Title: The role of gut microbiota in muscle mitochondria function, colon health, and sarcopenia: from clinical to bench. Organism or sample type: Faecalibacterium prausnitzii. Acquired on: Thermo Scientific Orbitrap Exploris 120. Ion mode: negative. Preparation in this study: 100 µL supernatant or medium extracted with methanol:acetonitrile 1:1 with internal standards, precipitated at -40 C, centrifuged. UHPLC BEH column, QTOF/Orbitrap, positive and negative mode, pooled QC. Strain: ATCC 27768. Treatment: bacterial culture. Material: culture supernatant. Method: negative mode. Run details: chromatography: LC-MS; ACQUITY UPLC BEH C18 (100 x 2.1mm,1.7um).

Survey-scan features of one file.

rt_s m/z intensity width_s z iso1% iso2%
14 143.0 1.2e7 3 - - -
14 203.0 6.2e6 3 - - -
14 217.0 6.2e6 3 1 8 4
14 201.0 3.2e6 3 - - -
15 187.0 7.1e7 3 1 8 16
15 293.0 1.5e7 3 1 10 4
15 265.1 7.0e6 3 1 12 4
15 226.0 5.1e6 3 1 10 -
16 311.2 9.2e7 3 1 19 4
16 325.2 8.8e7 3 1 20 4
16 339.2 6.3e7 3 1 21 3
16 297.2 3.0e7 3 1 18 4
16 215.0 7.0e6 4 1 10 -
16 186.0 4.1e6 3 - - -
16 309.0 1.5e7 3 1 15 -
16 212.0 3.5e6 3 1 16 -
17 240.0 1.9e7 3 1 9 19
17 337.0 3.0e6 3 1 16 -
18 211.1 4.0e6 2 1 12 -
18 167.0 3.7e6 6 - - -
18 158.1 7.8e7 2 1 11 1
18 245.0 1.1e7 3 1 10 -
18 239.1 8.7e6 3 - - -
18 242.0 6.1e6 3 - - -
19 249.2 2.1e7 2 1 14 4
19 105.0 1.7e7 2 - - -
19 262.1 1.4e7 3 1 11 6
19 301.1 1.3e7 3 1 13 4
19 228.1 6.6e6 3 - - -
19 144.0 5.5e6 2 - - -
20 103.0 1.8e7 3 1 4 -
20 315.1 6.2e6 2 1 20 -
20 182.0 5.8e6 3 - - -
20 137.0 5.6e6 3 1 10 -
20 111.0 4.8e6 3 - - -
20 287.1 4.1e6 6 1 13 -
20 121.0 4.0e6 3 - - -
20 255.2 3.3e7 3 1 17 -
20 410.2 2.7e7 4 1 16 4
20 283.3 2.5e7 3 1 19 -
20 157.1 7.7e6 3 - - -
20 347.2 7.5e6 3 1 15 4
20 293.2 4.8e6 3 1 18 -
20 171.1 3.4e6 3 - - -
20 282.1 3.0e6 4 - - -
21 382.1 5.9e6 3 1 16 -
21 275.1 4.5e6 3 1 13 -
22 147.0 5.8e6 3 - - -
22 259.1 1.4e8 3 1 15 2
22 519.2 1.3e7 4 1 33 -
24 145.0 8.4e6 3 1 4 -
24 103.0 1.5e7 3 - - -
25 182.0 9.6e6 3 - - -
25 127.9 4.4e6 3 - - -
25 213.1 3.2e6 3 - - -
26 283.3 2.6e7 3 1 20 4
26 240.0 8.9e6 3 1 11 -
26 157.0 4.5e6 3 - - -
26 255.2 4.2e7 2 1 18 -
26 258.0 1.6e7 3 - - -
26 151.0 9.7e6 3 1 9 -
26 282.1 7.6e6 3 - - -
26 247.0 4.9e6 3 - - -
26 137.0 3.7e6 4 - - -
27 347.2 3.2e7 2 - - -
27 228.1 1.8e7 2 1 12 -
27 171.1 1.2e7 2 1 17 7
27 410.2 1.1e7 3 - - -
27 242.1 9.6e6 3 1 14 -
27 298.2 8.9e6 3 1 20 -
27 214.1 7.0e6 4 1 14 15
27 184.1 6.9e6 2 1 17 -
27 108.0 6.7e6 3 - - -
27 284.1 4.8e6 4 1 22 -
27 198.1 3.6e6 3 - - -
27 231.1 3.0e6 3 - - -
28 259.1 3.0e8 2 - - -
28 180.1 8.7e6 3 - - -
28 138.0 5.9e6 4 - - -
28 179.1 4.0e6 3 - - -
28 316.1 3.7e6 2 - - -
28 519.2 1.1e8 3 1 33 6
28 260.1 9.5e7 4 1 20 3
28 275.1 3.6e7 3 1 16 26
28 157.1 2.9e7 3 - - -
28 293.2 2.1e7 3 1 17 3
28 309.1 1.9e7 2 1 22 -
28 535.3 1.7e7 3 1 29 -
28 129.1 1.2e7 3 1 8 -
28 569.2 8.1e6 2 1 38 -
28 161.0 6.9e6 3 - - -
28 233.0 6.4e6 3 - - -
28 241.1 5.7e6 2 - - -
28 225.1 4.2e6 4 - - -
28 205.1 3.7e6 3 - - -
29 319.1 1.4e7 3 1 15 5
29 176.0 1.3e7 3 - - -
29 401.1 8.4e6 2 - - -
29 399.1 8.2e6 2 - - -
29 271.2 3.2e6 3 - - -
30 256.1 7.5e6 3 1 16 -
30 203.1 7.4e6 3 - - -
30 121.0 6.5e6 4 - - -
30 213.1 5.1e6 3 - - -
30 80.9 5.4e7 3 - - -
30 78.9 4.7e7 4 - - -
30 143.1 1.1e7 3 1 12 -
30 348.1 9.1e6 3 1 20 -
30 357.0 6.0e6 3 1 12 -
30 359.0 5.9e6 3 1 9 -
30 553.2 3.3e6 3 1 30 -
32 242.1 1.8e7 3 1 15 -
32 124.0 5.7e6 3 - - -
32 153.1 5.3e6 4 - - -
33 286.1 7.5e6 3 1 18 2
33 527.3 3.7e6 5 1 37 5
33 248.1 3.4e6 4 - - -
34 169.1 7.7e7 3 1 9 -
34 199.1 4.3e7 3 - - -
34 125.0 3.2e7 3 1 5 -
34 200.1 1.8e7 6 1 11 -
34 187.1 6.6e6 3 - - -
34 155.1 4.2e6 3 - - -
34 281.1 4.1e6 4 1 18 -
34 231.1 3.8e6 3 - - -
34 167.1 3.2e6 3 - - -
34 203.1 2.8e7 3 1 13 -
34 156.1 9.2e6 6 - - -
34 195.0 6.7e6 4 1 19 15
34 183.1 4.7e6 5 - - -
34 159.1 4.1e6 5 - - -
34 269.1 3.3e6 9 1 16 -
35 189.0 3.1e6 6 - - -
36 233.1 2.3e7 5 - - -
36 325.1 1.2e7 3 1 19 -
36 119.0 9.2e6 3 - - -
36 87.0 6.3e6 3 - - -
36 161.0 4.5e6 3 - - -
36 218.0 4.2e6 5 - - -
36 206.0 3.9e6 4 - - -
36 188.0 3.5e6 3 - - -
36 232.0 3.2e6 3 - - -
37 230.1 1.1e7 4 - - -
37 283.1 7.1e6 5 1 16 -
37 101.0 5.2e6 5 - - -
37 299.2 3.2e6 3 1 15 27
37 285.2 3.1e6 7 1 16 -
37 190.0 2.9e6 5 - - -
38 111.0 2.5e8 3 1 4 -
38 179.1 9.0e6 4 1 10 24
38 245.0 6.6e6 3 - - -
38 238.1 6.0e6 5 1 14 -
38 186.1 9.9e6 5 - - -
38 115.1 8.4e6 3 1 8 -
38 242.1 7.7e6 3 1 11 -
38 142.1 4.8e6 5 - - -
38 198.0 3.2e6 5 - - -
39 272.1 1.6e7 3 1 18 -
39 151.0 7.7e6 5 - - -
39 185.1 4.4e6 7 - - -
39 187.1 4.3e6 3 - - -
39 217.1 4.2e6 3 - - -
39 155.1 3.8e6 3 - - -
40 226.1 1.7e8 4 1 11 -
40 260.1 3.3e7 3 1 15 -
41 165.1 7.6e7 5 1 11 -
41 219.1 3.1e7 5 1 12 -
41 153.1 1.3e7 4 1 9 -
41 147.0 8.1e6 7 - - -
41 183.1 6.6e6 3 - - -
41 73.0 6.6e6 3 1 3 -
41 129.0 6.4e6 5 - - -
41 71.0 3.0e6 4 - - -
41 135.0 2.9e6 4 - - -
42 240.1 9.4e7 5 1 12 -
42 263.1 8.9e6 3 1 8 -
42 295.1 1.9e7 4 1 14 -
42 235.1 1.3e7 6 1 9 -
43 249.1 1.5e7 3 1 13 -
43 274.1 9.2e6 3 - - -
43 334.1 3.1e6 5 1 16 -
44 168.1 1.0e8 7 1 9 -
44 150.1 1.1e7 6 - - -
45 162.1 4.9e6 5 - - -
46 212.1 1.9e7 2 - - -
46 215.1 7.4e6 11 - - -
47 183.1 7.0e6 5 - - -
48 244.1 3.5e7 5 1 9 4
48 212.1 3.2e7 3 1 10 6
48 121.0 1.5e7 7 1 8 -
48 153.1 1.1e7 5 - - -
48 182.0 5.6e6 11 - - -
48 131.1 8.5e7 10 1 7 -
48 101.1 1.5e7 3 1 5 9
49 216.1 5.7e6 10 - - -
49 272.1 4.9e6 9 1 13 -
49 262.1 4.8e6 6 - - -
49 238.1 4.7e6 9 1 15 -
49 127.1 3.5e6 5 - - -
50 234.1 4.6e7 11 - - -
